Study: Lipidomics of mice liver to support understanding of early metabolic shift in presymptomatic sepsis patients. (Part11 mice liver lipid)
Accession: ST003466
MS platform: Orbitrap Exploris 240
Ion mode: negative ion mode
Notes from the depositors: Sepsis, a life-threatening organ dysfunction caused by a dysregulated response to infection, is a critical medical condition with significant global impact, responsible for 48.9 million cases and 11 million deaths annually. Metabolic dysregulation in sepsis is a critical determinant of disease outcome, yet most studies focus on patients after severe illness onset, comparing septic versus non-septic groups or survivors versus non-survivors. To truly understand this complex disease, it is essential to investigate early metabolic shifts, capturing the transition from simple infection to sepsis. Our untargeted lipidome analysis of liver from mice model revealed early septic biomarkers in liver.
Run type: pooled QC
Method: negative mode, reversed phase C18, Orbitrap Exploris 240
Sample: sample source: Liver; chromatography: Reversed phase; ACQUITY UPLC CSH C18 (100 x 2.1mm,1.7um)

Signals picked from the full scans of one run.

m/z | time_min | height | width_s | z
218.817 | 0.55 | 1.8e6 | 2 | -
220.814 | 0.55 | 1.7e6 | 2 | -
298.943 | 0.58 | 9.0e6 | 3 | 1
311.002 | 0.63 | 3.0e6 | 3 | 1
223.028 | 0.65 | 2.2e6 | 3 | -
281.010 | 0.66 | 9.1e6 | 3 | -
357.008 | 0.66 | 4.7e6 | 4 | 1
385.021 | 0.71 | 8.2e6 | 4 | 1
297.047 | 0.73 | 3.1e6 | 5 | -
383.982 | 0.74 | 3.3e6 | 5 | 1
223.028 | 0.75 | 1.4e7 | 3 | -
239.060 | 0.75 | 5.5e6 | 3 | -
225.008 | 0.75 | 4.6e6 | 3 | -
532.038 | 0.75 | 3.3e6 | 3 | 1
503.084 | 0.75 | 2.2e6 | 3 | 1
202.079 | 0.75 | 2.0e6 | 5 | 1
224.027 | 0.75 | 1.7e6 | 3 | 1
355.028 | 0.76 | 3.6e7 | 5 | 1
431.026 | 0.76 | 3.8e6 | 3 | 1
373.953 | 0.78 | 3.3e6 | 5 | 1
401.034 | 0.82 | 1.9e7 | 3 | 1
595.095 | 0.82 | 4.2e6 | 3 | 1
373.039 | 0.82 | 2.6e6 | 3 | 1
459.040 | 0.85 | 3.6e6 | 5 | 1
317.101 | 0.85 | 1.8e6 | 3 | 1
299.026 | 0.87 | 1.8e6 | 5 | -
429.047 | 0.88 | 4.0e7 | 4 | 1
447.972 | 0.88 | 4.8e6 | 4 | 1
458.001 | 0.88 | 2.8e6 | 4 | 1
313.078 | 0.88 | 2.4e6 | 3 | 1
680.075 | 0.88 | 2.4e6 | 3 | 1
437.943 | 0.88 | 2.0e6 | 4 | 1
415.032 | 0.92 | 3.0e6 | 3 | 1
223.028 | 0.97 | 1.8e6 | 5 | -
612.330 | 0.99 | 1.1e7 | 4 | 1
489.014 | 0.99 | 4.2e6 | 4 | 1
313.078 | 1.00 | 3.9e6 | 3 | 1
524.278 | 1.04 | 9.1e6 | 4 | 1
588.330 | 1.04 | 7.4e6 | 4 | 1
505.045 | 1.05 | 1.3e7 | 3 | 1
425.053 | 1.05 | 1.7e6 | 3 | 1
389.076 | 1.06 | 1.1e7 | 3 | 1
435.082 | 1.06 | 7.0e6 | 3 | 1
503.066 | 1.07 | 5.0e7 | 5 | 1
564.331 | 1.07 | 1.4e7 | 3 | 1
532.019 | 1.07 | 5.3e6 | 5 | 1
828.113 | 1.07 | 3.2e6 | 4 | 1
202.079 | 1.07 | 2.7e6 | 5 | 1
845.165 | 1.07 | 1.7e6 | 4 | 1
500.278 | 1.08 | 6.0e6 | 3 | 1
521.991 | 1.08 | 4.5e6 | 6 | 1
373.045 | 1.08 | 2.9e6 | 5 | 1
553.049 | 1.08 | 2.3e6 | 4 | 1
476.278 | 1.11 | 2.3e6 | 3 | 1
533.059 | 1.13 | 1.9e6 | 5 | 1
609.038 | 1.16 | 1.9e6 | 3 | 1
533.059 | 1.33 | 8.6e6 | 3 | 1
373.045 | 1.33 | 4.3e6 | 3 | 1
579.063 | 1.33 | 2.4e6 | 3 | 1
499.072 | 1.33 | 1.8e6 | 3 | 1
540.330 | 1.35 | 1.7e7 | 4 | 1
503.066 | 1.36 | 8.9e6 | 5 | 1
563.033 | 1.38 | 8.1e6 | 3 | 1
596.009 | 1.40 | 4.0e6 | 7 | 1
447.064 | 1.40 | 3.7e6 | 4 | 1
606.038 | 1.40 | 3.3e6 | 6 | 1
297.047 | 1.40 | 2.6e6 | 6 | -
225.008 | 1.40 | 2.3e6 | 3 | -
577.085 | 1.41 | 5.6e7 | 6 | 1
452.278 | 1.41 | 7.4e6 | 4 | 1
993.202 | 1.41 | 4.2e6 | 5 | 1
976.150 | 1.41 | 3.5e6 | 5 | 1
202.079 | 1.41 | 3.1e6 | 5 | 1
627.067 | 1.41 | 2.6e6 | 6 | 1
566.346 | 1.41 | 2.4e6 | 5 | 1
507.121 | 1.41 | 2.0e6 | 4 | 1
223.028 | 1.42 | 4.3e7 | 4 | -
239.060 | 1.42 | 4.2e7 | 4 | -
373.045 | 1.42 | 2.1e7 | 3 | 1
240.059 | 1.42 | 5.5e6 | 4 | 1
224.027 | 1.42 | 5.4e6 | 4 | 1
225.025 | 1.42 | 4.4e6 | 4 | -
463.095 | 1.42 | 4.4e6 | 3 | 1
241.056 | 1.42 | 4.0e6 | 4 | -
509.100 | 1.42 | 2.2e6 | 3 | 1
497.093 | 1.43 | 2.2e6 | 5 | 1
585.981 | 1.45 | 2.4e6 | 7 | 1
478.294 | 1.49 | 3.8e6 | 4 | 1
683.057 | 1.67 | 3.0e6 | 4 | 1
567.088 | 1.67 | 2.2e6 | 4 | 1
473.074 | 1.79 | 5.1e6 | 3 | 1
637.052 | 1.87 | 2.1e6 | 3 | 1
568.362 | 1.91 | 6.7e6 | 5 | 1
206.973 | 1.91 | 3.7e6 | 30 | 1
661.997 | 1.97 | 2.4e6 | 10 | -
651.103 | 1.98 | 4.5e7 | 8 | 1
659.999 | 1.98 | 2.6e6 | 10 | -
299.026 | 1.98 | 2.0e6 | 4 | 1
680.057 | 1.98 | 1.8e6 | 8 | 1
671.029 | 1.98 | 1.8e6 | 8 | -
672.026 | 1.98 | 1.7e6 | 9 | 1
202.079 | 1.99 | 5.9e6 | 3 | 1
571.111 | 1.99 | 5.9e6 | 6 | 1
1141.239 | 1.99 | 4.4e6 | 6 | 1
1126.188 | 1.99 | 2.3e6 | 6 | 1
239.060 | 2.00 | 1.2e8 | 4 | -
223.028 | 2.00 | 7.2e7 | 4 | -
313.078 | 2.00 | 5.4e7 | 4 | 1
581.140 | 2.00 | 2.3e7 | 4 | 1
240.059 | 2.00 | 1.7e7 | 4 | 1
241.056 | 2.00 | 1.2e7 | 4 | 1
480.309 | 2.00 | 1.1e7 | 4 | 1
224.027 | 2.00 | 9.6e6 | 4 | 1
297.047 | 2.00 | 8.0e6 | 4 | -
225.025 | 2.00 | 6.7e6 | 4 | -
1125.189 | 2.00 | 2.1e6 | 7 | -
298.046 | 2.00 | 1.9e6 | 4 | -
701.086 | 2.01 | 1.8e6 | 8 | 1
327.233 | 2.03 | 1.8e6 | 4 | 1
670.028 | 2.05 | 2.7e6 | 9 | -
595.101 | 2.15 | 2.6e6 | 3 | 1
371.066 | 2.16 | 3.0e6 | 4 | 1
206.973 | 2.16 | 2.9e6 | 14 | 1
507.121 | 2.16 | 2.9e6 | 5 | 1
304.914 | 2.16 | 1.8e6 | 174 | -
223.028 | 2.17 | 5.0e6 | 5 | -
445.238 | 2.17 | 4.8e6 | 4 | 1
667.533 | 2.17 | 3.3e6 | 3 | 1
567.088 | 2.21 | 1.6e7 | 3 | 1
521.082 | 2.21 | 4.4e6 | 3 | 1
557.059 | 2.21 | 3.0e6 | 3 | 1
635.075 | 2.21 | 2.8e6 | 3 | 1
637.051 | 2.23 | 3.6e6 | 4 | 1
651.104 | 2.24 | 3.2e6 | 7 | 1
671.099 | 2.25 | 4.9e6 | 5 | 1
787.066 | 2.27 | 2.7e6 | 4 | 1
653.079 | 2.28 | 1.8e6 | 3 | 1
577.085 | 2.32 | 3.7e7 | 5 | 1
585.980 | 2.33 | 5.2e6 | 4 | 1
596.010 | 2.33 | 4.1e6 | 5 | 1
976.149 | 2.33 | 3.8e6 | 3 | 1
576.109 | 2.33 | 2.5e6 | 7 | -
417.072 | 2.33 | 2.5e6 | 5 | -
549.090 | 2.33 | 2.1e6 | 5 | 1
507.121 | 2.34 | 2.7e8 | 5 | 1
497.093 | 2.34 | 2.2e7 | 6 | 1
202.079 | 2.34 | 1.4e7 | 4 | 1
923.239 | 2.34 | 1.2e7 | 5 | 1
465.111 | 2.34 | 1.2e7 | 5 | 1
389.076 | 2.34 | 3.9e6 | 7 | 1
524.112 | 2.34 | 1.9e6 | 7 | 1
461.116 | 2.35 | 5.2e8 | 5 | 1
203.087 | 2.35 | 3.9e6 | 5 | -
501.087 | 2.35 | 2.8e6 | 7 | 1
812.320 | 2.35 | 2.2e6 | 3 | 1
811.319 | 2.36 | 2.5e6 | 5 | -
575.109 | 2.37 | 5.2e6 | 7 | -
671.099 | 2.40 | 5.9e6 | 3 | 1
717.104 | 2.40 | 3.2e6 | 3 | 1
623.090 | 2.42 | 7.9e6 | 4 | 1
651.103 | 2.43 | 5.0e6 | 4 | 1
607.059 | 2.58 | 1.8e6 | 5 | 1
651.104 | 2.79 | 3.0e6 | 5 | 1
206.973 | 2.81 | 2.2e6 | 28 | -
744.047 | 2.87 | 1.9e6 | 10 | -
725.122 | 2.89 | 3.1e7 | 9 | 1
729.120 | 2.89 | 2.5e6 | 9 | -
225.025 | 2.91 | 2.0e6 | 4 | -
203.087 | 2.91 | 1.9e6 | 6 | -
313.078 | 2.92 | 2.2e8 | 5 | 1
655.159 | 2.92 | 1.0e8 | 5 | 1
239.060 | 2.92 | 3.6e7 | 5 | -
223.028 | 2.92 | 2.1e7 | 5 | -
297.047 | 2.92 | 2.1e7 | 5 | -
387.097 | 2.92 | 1.6e7 | 5 | 1
645.130 | 2.92 | 9.2e6 | 7 | 1
202.079 | 2.92 | 8.8e6 | 5 | 1
240.059 | 2.92 | 4.5e6 | 5 | 1
298.047 | 2.92 | 3.8e6 | 5 | -
241.056 | 2.92 | 3.8e6 | 5 | -
681.155 | 2.92 | 2.9e6 | 5 | 1
299.043 | 2.92 | 2.6e6 | 5 | 1
224.027 | 2.92 | 2.5e6 | 5 | -
1274.225 | 2.92 | 1.8e6 | 7 | 1
1289.277 | 2.93 | 3.5e6 | 7 | 1
728.121 | 2.94 | 5.9e6 | 9 | -
745.118 | 2.95 | 2.0e6 | 5 | 1
736.015 | 2.97 | 2.4e6 | 10 | -
734.018 | 2.97 | 2.3e6 | 10 | -
595.101 | 3.00 | 7.7e6 | 3 | 1
595.101 | 3.11 | 4.1e6 | 3 | 1
745.118 | 3.11 | 2.6e6 | 3 | 1
206.973 | 3.11 | 2.3e6 | 15 | -
223.028 | 3.12 | 3.7e6 | 5 | -
239.060 | 3.12 | 2.9e6 | 5 | -
723.595 | 3.14 | 4.4e6 | 3 | 1
473.270 | 3.14 | 2.9e6 | 5 | 1
581.140 | 3.16 | 1.0e7 | 3 | 1
671.099 | 3.16 | 2.7e6 | 3 | 1
641.107 | 3.17 | 9.0e6 | 5 | 1
